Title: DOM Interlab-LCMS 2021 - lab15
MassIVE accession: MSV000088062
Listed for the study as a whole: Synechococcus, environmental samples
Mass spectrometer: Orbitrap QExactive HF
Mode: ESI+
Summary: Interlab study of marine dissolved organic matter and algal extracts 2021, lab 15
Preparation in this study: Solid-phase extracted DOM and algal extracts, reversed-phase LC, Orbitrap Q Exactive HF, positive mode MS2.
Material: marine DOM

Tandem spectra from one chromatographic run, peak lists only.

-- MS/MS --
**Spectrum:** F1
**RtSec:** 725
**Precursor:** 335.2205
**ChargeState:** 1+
 mass/charge          int
    335.2196          100
    275.1431            2
    317.2110            2
    303.1940            2
    275.1999            2
    275.1798            2
    145.1014            2
    261.1637            2
     95.0862            2
    133.1014            2
    109.1017            2
    261.1271            2
     81.0703            2
    121.1013            2

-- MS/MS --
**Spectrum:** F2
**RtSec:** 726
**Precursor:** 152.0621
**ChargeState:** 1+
 mass/charge          int
    152.0621          100
    110.1049            3
     96.0893            3
    124.0840            2
    106.0736            2
    110.0686            2
    134.1046            1
    109.1014            1
     95.0860            1
    124.0761            1
    111.0807            1
    137.0601            1
     67.0548            1
     81.0705            1

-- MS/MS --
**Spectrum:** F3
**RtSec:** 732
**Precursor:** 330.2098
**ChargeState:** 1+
 mass/charge          int
    330.2136          100
    303.3409           17
    220.7520           10
    298.1889            7
    119.0862            6
    102.0552            6
    123.0957            6
    315.1376            6
    312.2035            6
     72.9962            6
    159.9528            6
    165.0712            5
    240.8126            5
    145.0431            5

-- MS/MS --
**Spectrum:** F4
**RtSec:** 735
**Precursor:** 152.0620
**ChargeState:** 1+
 mass/charge          int
    152.0621          100
     95.0860            3
     96.0893            3
    110.1050            3
    124.0760            3
    134.1046            3
     94.0735            2
    108.0893            2
    124.1122            2
     81.0703            2
    124.1205            2
    110.0685            2
    111.0448            1
    124.0838            1

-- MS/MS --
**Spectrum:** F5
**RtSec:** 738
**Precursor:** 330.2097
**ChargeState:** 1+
 mass/charge          int
    330.2123          100
    303.3355           11
    256.1776            7
     88.0763            7
    224.1154            7
    298.1882            7
    133.1011            6
    312.3263            6
    315.1364            6
    288.1690            6
    286.1681            5
    312.2043            5
    284.1722            5
    256.1422            5

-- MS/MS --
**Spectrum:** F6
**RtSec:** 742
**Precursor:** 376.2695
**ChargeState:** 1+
 mass/charge          int
    303.3389          100
    335.2195           94
     91.0548           73
    249.1514           55
    122.9102           55
    358.3474           54
    317.1866           51
    252.1463           49
     81.0706           46
    278.9273           45
    125.0973           45
    214.7639           44
     76.0202           44
    218.9292           43

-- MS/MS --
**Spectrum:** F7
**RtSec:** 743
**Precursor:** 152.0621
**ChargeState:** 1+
 mass/charge          int
    152.0618          100
     96.0892            5
    124.0360            4
    110.0685            3
    122.0318            3
    110.1048            3
    124.0757            2
    124.0839            2
    110.0605            2
    134.0597            2
     82.0738            2
    111.0808            1
     96.0814            1
     81.0704            1

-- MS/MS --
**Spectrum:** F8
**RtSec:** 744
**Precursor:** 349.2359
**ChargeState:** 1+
 mass/charge          int
    349.2355          100
    331.2268            3
    317.2117            3
    289.1587            2
     95.0861            2
    275.1434            2
     81.0705            2
    133.1013            2
    331.1694            2
    331.2631            2
    289.2165            1
    247.1482            1
    109.1016            1
    123.1171            1

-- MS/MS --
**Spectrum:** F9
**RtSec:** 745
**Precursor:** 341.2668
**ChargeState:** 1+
 mass/charge          int
    341.2664          100
    281.1534            2
    267.1381            2
    323.2002            2
    267.1738            1
    309.1847            1
    295.1687            1
    281.1894            1
    225.1275            1
    221.1324            1
    213.1273            1
    145.1014            1
    225.1643            1
    171.1168            1

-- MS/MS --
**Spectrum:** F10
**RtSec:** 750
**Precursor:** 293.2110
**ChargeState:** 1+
 mass/charge          int
    293.2100          100
    275.2008           14
     95.0861           12
     81.0705           11
    109.1016           10
    121.1015            9
    133.1013            7
     67.0550            7
    265.2164            6
    135.1171            6
    147.1168            6
     93.0704            6
    247.2061            6
    107.0859            5

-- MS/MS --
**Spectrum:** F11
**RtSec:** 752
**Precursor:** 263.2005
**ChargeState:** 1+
 mass/charge          int
    263.1999          100
    121.1015           20
    135.1170           11
    107.0860            9
    245.1902            7
     93.0705            6
     95.0861            6
     81.0706            6
    221.1327            4
    133.1013            4
    147.1169            4
    109.1017            4
    207.1164            4
    119.0859            4

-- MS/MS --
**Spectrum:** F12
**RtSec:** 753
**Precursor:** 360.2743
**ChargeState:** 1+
 mass/charge          int
    303.3411          100
    220.0836           68
    316.2040           65
     95.0862           49
    199.1104           38
    357.2297           33
    123.1049           33
     91.1005           30
    149.0962           30
    329.8478           30
     96.0117           29
    244.2941           28
     81.1036           28
    316.1552           28

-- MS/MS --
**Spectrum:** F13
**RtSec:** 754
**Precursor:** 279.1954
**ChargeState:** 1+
 mass/charge          int
    279.1947          100
     95.0861           12
    111.0445           10
     81.0705            8
    109.1016            7
    251.2004            5
    125.0600            5
    139.0756            5
    219.0572            4
    129.0547            4
    123.1170            4
    233.1898            4
    121.1015            4
    167.1066            4

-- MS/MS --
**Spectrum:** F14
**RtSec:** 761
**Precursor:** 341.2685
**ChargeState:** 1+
 mass/charge          int
    341.2668          100
    281.1908           10
    323.2008           10
    281.1531            9
    303.3396            9
    171.1171            8
    309.1852            7
     95.0860            7
    133.1013            7
    183.1168            7
    197.1325            7
    323.2374            6
     81.0704            6
    267.1743            6

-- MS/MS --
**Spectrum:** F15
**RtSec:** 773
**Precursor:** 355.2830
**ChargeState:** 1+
 mass/charge          int
    355.2821          100
     91.0580           26
    285.0097           19
    303.0202           10
    114.0737            9
    268.9785            5
    303.3403            5
     73.0475            3
     95.0860            2
    323.2014            1
    171.1167            1
    109.1017            1
    337.1805            1
    133.1014            1

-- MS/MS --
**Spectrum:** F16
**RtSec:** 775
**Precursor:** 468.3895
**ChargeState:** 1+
 mass/charge          int
    303.3370          100
    174.0673           84
    109.1014           65
     89.0603           56
    169.0131           42
    210.0992           37
    329.7736           35
    157.1985           34
    401.7172           34
    164.0662           33
     57.0705           33
    118.0133           32
     95.0862           31
     93.0341           29

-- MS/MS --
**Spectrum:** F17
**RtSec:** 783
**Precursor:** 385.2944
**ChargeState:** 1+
 mass/charge          int
    385.2927          100
    268.2639            3
    367.2634            3
    353.2110            3
    145.1013            3
    303.3438            2
    119.0858            2
    149.0963            2
     81.0705            2
    325.2161            2
    187.1117            2
     69.0706            2
    159.1170            2
    121.1017            2

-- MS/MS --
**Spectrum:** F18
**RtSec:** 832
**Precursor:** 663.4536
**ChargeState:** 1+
 mass/charge          int
    495.2659          100
    439.2035           63
    551.3286           53
    383.1409           42
    607.3910           37
    327.0778           16
    663.4558            9
     57.0706            5
    136.0617            4
    303.3372            4
     55.0281            3
     55.0297            2
    614.5974            2
    495.2988            2

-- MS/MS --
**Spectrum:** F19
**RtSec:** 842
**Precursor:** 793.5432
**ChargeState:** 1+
 mass/charge          int
    793.5438          100
    497.3083           26
    537.3037           13
    319.2254            9
    303.3370            6
    313.2735            3
    243.0849            3
    598.1595            3
    508.9695            2
    224.0386            2
    109.1014            2
    383.0723            2
    119.8745            2
     74.0324            2

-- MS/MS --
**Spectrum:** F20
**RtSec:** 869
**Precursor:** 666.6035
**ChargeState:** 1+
 mass/charge          int
    171.0141          100
    391.3059           25
    643.5880           24
    155.0191           22
    194.0302           21
    178.0353            8
    153.0035            5
    414.3225            4
    407.3004            4
    172.9933            3
    303.3354            3
    648.6613            2
    212.0412            2
    173.0182            2

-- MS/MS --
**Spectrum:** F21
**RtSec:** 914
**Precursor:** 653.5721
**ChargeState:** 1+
 mass/charge          int
    653.5720          100
    185.0298           62
    171.0140           28
    169.0348           14
    303.3289            7
    155.0194            7
    303.3472            7
     81.0707            5
    224.8050            4
    194.0290            4
    514.0573            4
     73.8874            4
     94.9256            4
    189.1462            4

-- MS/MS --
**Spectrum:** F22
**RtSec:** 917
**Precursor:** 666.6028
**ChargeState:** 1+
 mass/charge          int
    171.0140          100
    194.0299           19
    155.0190           18
    643.5869           18
    391.3057           16
    178.0350            8
    153.0037            4
    414.3215            4
    212.0408            3
    407.3015            3
    303.3343            3
    648.6642            2
    368.3872            1
    485.6770            1

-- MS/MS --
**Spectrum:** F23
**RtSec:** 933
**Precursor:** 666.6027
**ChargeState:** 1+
 mass/charge          int
    171.0140          100
    155.0192           21
    391.3056           19
    194.0300           17
    643.5882           16
    178.0352            5
    153.0038            4
    407.3010            3
    414.3215            3
    648.6628            3
    303.3381            2
    389.2899            2
    212.0405            2
    224.7935            2

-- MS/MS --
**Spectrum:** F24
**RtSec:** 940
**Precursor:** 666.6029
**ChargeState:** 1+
 mass/charge          int
    171.0140          100
    391.3059           24
    643.5872           24
    155.0190           24
    194.0299           16
    178.0352            7
    414.3212            5
    407.3005            4
    153.0034            3
    303.3462            2
    389.2893            2
    156.9981            2
    212.0403            2
    311.2932            1

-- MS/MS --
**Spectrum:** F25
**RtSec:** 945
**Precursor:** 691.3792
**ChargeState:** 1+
 mass/charge          int
    519.3660          100
    195.0031           75
    691.3806           31
    125.0964            8
    219.9320            8
    303.3292            6
    285.2982            6
    497.3832            6
    284.2947            6
    176.9924            4
     97.1018            4
     81.0706            4
    303.3494            4
     85.1020            3

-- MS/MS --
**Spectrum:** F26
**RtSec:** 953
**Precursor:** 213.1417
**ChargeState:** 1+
 mass/charge          int
    213.1417          100
    145.0429           15
    195.1313           13
    129.0481            8
    197.1106            7
    179.1000            3
    131.0273            2
    162.9928            1
    147.0222            1
    190.0038            1

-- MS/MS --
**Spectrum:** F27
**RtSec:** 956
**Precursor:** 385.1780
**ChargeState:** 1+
 mass/charge          int
    385.1787          100
    268.2639            8
    313.3664            2
    303.3311            2
    344.1360            2
    232.2499            2
    284.0610            1
    268.0198            1
    264.1245            1

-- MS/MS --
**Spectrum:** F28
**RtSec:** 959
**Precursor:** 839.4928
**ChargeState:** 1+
 mass/charge          int
    839.4929          100
    583.2516           90
    270.9857           26
    329.0276           25
    303.3286           23
    303.3505           12
    301.2107            9
    741.9469            6
    658.9456            5
    198.0434            5
    819.6542            5
    675.4233            5
     79.0322            5
    581.0652            5

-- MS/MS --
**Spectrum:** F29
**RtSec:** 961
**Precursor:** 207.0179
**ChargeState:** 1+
 mass/charge          int
    147.0804          100
    115.9641           71
    133.1013           67
     81.0704           64
    147.1168           64
    189.0545           60
    133.9748           59
    192.0936           57
    123.0810           53
    156.9912           52
    161.0961           52
    151.0759           50
     52.9308           43
    179.1770           43

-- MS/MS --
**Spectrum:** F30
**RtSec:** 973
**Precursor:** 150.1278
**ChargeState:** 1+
 mass/charge          int
    150.1280          100
    140.9513           12
    144.9827           11
     67.9356            6
    126.9722            6
    146.9745            3
    118.9434            2
    141.9593            2
    119.9511            1
    128.9514            1
    142.9672            1
     51.9407            1
    121.0890            1
     68.9433            1
